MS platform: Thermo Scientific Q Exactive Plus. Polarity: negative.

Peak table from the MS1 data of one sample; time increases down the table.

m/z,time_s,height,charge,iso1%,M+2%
738.3698,40,2.3e5,2,94,-
681.3797,40,2.2e5,2,55,-
860.3886,40,1.7e5,-,-,-
680.8793,40,1.6e5,-,-,-
737.8698,40,1.4e5,-,-,-
602.8833,40,1.0e6,-,-,-
631.8790,40,1.0e6,-,-,-
632.8766,40,9.8e5,1,40,-
488.9029,40,9.2e5,1,38,43
746.8582,40,9.0e5,1,59,-
604.8818,40,8.9e5,1,35,20
406.9097,40,8.4e5,-,-,-
744.8588,40,8.0e5,-,-,-
520.8919,40,8.0e5,1,28,-
876.8672,40,7.1e5,-,-,-
603.8842,40,6.6e5,-,-,-
696.8570,40,4.7e5,2,92,-
754.8695,40,4.4e5,2,52,-
874.8682,40,4.3e5,-,-,-
990.8351,40,4.3e5,1,84,-
695.8570,40,3.6e5,-,-,-
811.8624,40,3.6e5,2,72,-
688.8681,40,3.5e5,2,86,-
705.3460,40,3.2e5,-,-,-
748.8778,40,3.0e5,-,-,-
86.9937,40,2.8e5,-,-,-
746.3585,40,2.6e5,-,-,-
933.8605,40,2.6e5,1,67,-
690.3683,40,2.3e5,2,66,-
305.9271,40,2.2e5,-,-,-
868.3797,40,2.0e5,-,-,-
858.8886,40,2.0e5,-,-,-
716.8634,40,2.0e5,-,-,-
925.8694,40,1.9e5,-,-,-
718.8631,40,1.8e5,-,-,-
745.3590,40,1.5e5,-,-,-
574.8884,40,1.5e5,-,-,-
632.3780,40,1.4e5,-,-,-
162.9806,40,1.2e5,-,-,-
776.8359,41,1.1e6,1,65,66
662.8334,41,1.1e6,1,48,43
292.9298,41,8.8e5,1,14,14
504.8806,41,8.2e5,1,30,32
178.9493,41,7.3e5,-,-,-
792.8145,41,5.4e5,-,-,-
634.8378,41,5.2e5,-,-,-
536.8682,41,4.6e5,-,-,-
678.8101,41,4.3e5,-,-,-
422.8873,41,4.0e5,-,-,-
97.4392,41,3.3e5,-,-,-
308.9072,41,3.3e5,-,-,-
102.9888,41,3.0e5,-,-,-
118.9663,41,2.5e5,-,-,-
156.9632,41,1.7e5,-,-,-
717.8639,41,1.7e5,-,-,-
173.1298,43,7.5e5,-,-,-
469.2047,43,7.3e5,-,-,-
98.9561,43,7.1e5,-,-,-
239.1155,43,5.9e5,-,-,-
260.1257,43,3.5e5,-,-,-
211.0836,43,2.7e5,-,-,-
345.1281,43,2.4e5,-,-,-
93.0459,43,1.7e5,-,-,-
302.1363,44,1.1e6,-,-,-
317.1472,44,7.2e5,-,-,-
381.0092,44,6.8e5,-,-,-
321.1309,45,9.9e5,-,-,-
178.0725,45,5.5e5,-,-,-
217.1199,45,2.3e5,-,-,-
303.1201,46,1.1e6,-,-,-
275.1254,46,7.1e5,-,-,-
701.1918,47,9.5e5,-,-,-
312.0943,47,9.3e5,-,-,-
147.0433,47,9.1e5,-,-,-
258.0294,47,7.9e5,-,-,-
203.1042,47,5.1e5,-,-,-
247.0590,47,4.6e5,-,-,-
213.0076,47,1.1e6,-,-,-
257.0554,47,1.1e6,-,-,-
274.1052,47,1.1e6,-,-,-
326.0733,47,1.0e6,-,-,-
268.1047,47,1.0e6,-,-,-
264.0728,47,9.8e5,-,-,-
250.0936,47,9.6e5,-,-,-
182.9971,47,9.4e5,-,-,-
580.1652,47,9.4e5,-,-,-
280.1042,47,7.4e5,-,-,-
268.9657,47,7.0e5,-,-,-
583.1470,47,6.9e5,-,-,-
189.0882,47,6.0e5,-,-,-
248.0779,47,5.8e5,-,-,-
977.3121,47,4.8e5,-,-,-
168.9815,47,4.6e5,-,-,-
214.0339,47,4.5e5,-,-,-
824.2915,47,3.9e5,-,-,-
158.0461,47,3.5e5,-,-,-
164.0390,47,3.1e5,-,-,-
713.1922,48,1.1e6,-,-,-
138.9708,48,1.1e6,-,-,-
650.2161,48,9.2e5,-,-,-
739.2144,48,8.2e5,-,-,-
416.1425,48,8.0e5,-,-,-
845.2824,48,6.6e5,-,-,-
447.1364,48,5.2e5,-,-,-
385.1357,48,4.0e5,-,-,-
812.2908,48,3.5e5,-,-,-
723.2197,49,9.9e5,-,-,-
98.0247,49,9.3e5,-,-,-
480.1033,49,9.2e5,-,-,-
562.2021,49,8.6e5,-,-,-
311.0989,49,7.0e5,-,-,-
590.1944,49,6.8e5,-,-,-
444.1366,49,5.4e5,-,-,-
297.0832,49,5.4e5,-,-,-
349.0904,49,5.2e5,-,-,-
329.1095,49,5.1e5,-,-,-
519.1573,49,4.1e5,-,-,-
339.0941,50,1.0e6,-,-,-
173.0933,50,9.8e5,-,-,-
385.0993,50,9.6e5,-,-,-
281.0882,50,7.8e5,-,-,-
430.1579,50,7.5e5,-,-,-
382.1361,50,5.9e5,-,-,-
299.0990,50,4.0e5,-,-,-
470.1519,50,1.1e6,-,-,-
261.0732,50,9.8e5,-,-,-
371.0838,50,9.7e5,-,-,-
190.0361,50,9.3e5,-,-,-
323.0989,50,9.0e5,-,-,-
515.1259,50,7.5e5,-,-,-
229.0832,50,7.4e5,-,-,-
326.0655,50,7.2e5,-,-,-
479.1171,50,6.8e5,-,-,-
114.0561,50,6.0e5,-,-,-
192.0340,50,5.7e5,-,-,-
265.0569,50,5.7e5,-,-,-
172.0618,50,5.6e5,-,-,-
473.1518,50,5.2e5,-,-,-
343.0889,50,4.5e5,-,-,-
429.1262,50,3.5e5,-,-,-
817.2996,51,1.1e6,-,-,-
227.9977,51,1.0e6,-,-,-
781.3215,51,1.0e6,-,-,-
227.0677,51,9.9e5,-,-,-
503.1630,51,9.6e5,-,-,-
885.3975,51,9.2e5,1,39,-
989.3957,51,8.1e5,-,-,-
619.2453,51,7.5e5,-,-,-
295.0676,51,7.3e5,-,-,-
545.1728,51,6.9e5,-,-,-
537.1943,51,6.8e5,-,-,-
657.2196,51,6.5e5,-,-,-
232.0830,51,5.8e5,-,-,-
493.1697,51,5.5e5,-,-,-
261.0275,51,5.5e5,-,-,-
813.3121,51,5.1e5,-,-,-
766.3224,51,4.4e5,-,-,-
215.1041,51,4.4e5,-,-,-
409.1467,51,4.2e5,-,-,-
565.1988,51,4.0e5,-,-,-
819.2978,51,4.0e5,-,-,-
372.1156,51,2.7e5,-,-,-
138.0198,52,1.1e6,-,-,-
218.0674,52,1.0e6,-,-,-
324.0940,52,9.6e5,-,-,-
230.0674,52,6.9e5,-,-,-
273.1097,52,5.9e5,-,-,-
349.1260,52,5.7e5,-,-,-
283.1038,52,5.6e5,-,-,-
94.0299,52,3.5e5,-,-,-
487.1673,53,5.8e5,-,-,-
205.0719,53,3.3e5,-,-,-
213.0353,53,3.3e5,-,-,-
333.0943,53,4.1e5,-,-,-
354.1410,53,3.7e5,-,-,-
513.1451,53,3.2e5,-,-,-
371.1198,53,2.9e5,-,-,-
165.0229,53,2.8e5,-,-,-
154.0624,53,2.4e5,-,-,-
131.0463,53,2.1e5,-,-,-
413.1309,54,1.1e6,-,-,-
244.0466,54,9.4e5,-,-,-
144.0668,54,7.4e5,-,-,-
186.0411,54,7.4e5,-,-,-
278.0344,54,5.9e5,-,-,-
284.1255,54,5.4e5,-,-,-
262.1300,54,5.4e5,-,-,-
265.0933,54,4.8e5,-,-,-
723.2925,54,4.3e5,-,-,-
224.0567,54,4.0e5,-,-,-
407.1314,54,3.8e5,-,-,-
442.1574,54,3.7e5,-,-,-
529.1188,54,3.2e5,-,-,-
216.0881,54,3.0e5,-,-,-
430.1835,54,2.9e5,-,-,-
343.0977,54,2.4e5,-,-,-
207.0876,54,2.4e5,-,-,-
262.0395,54,1.7e5,-,-,-
346.1624,54,1.6e5,-,-,-
200.0568,55,7.0e5,-,-,-
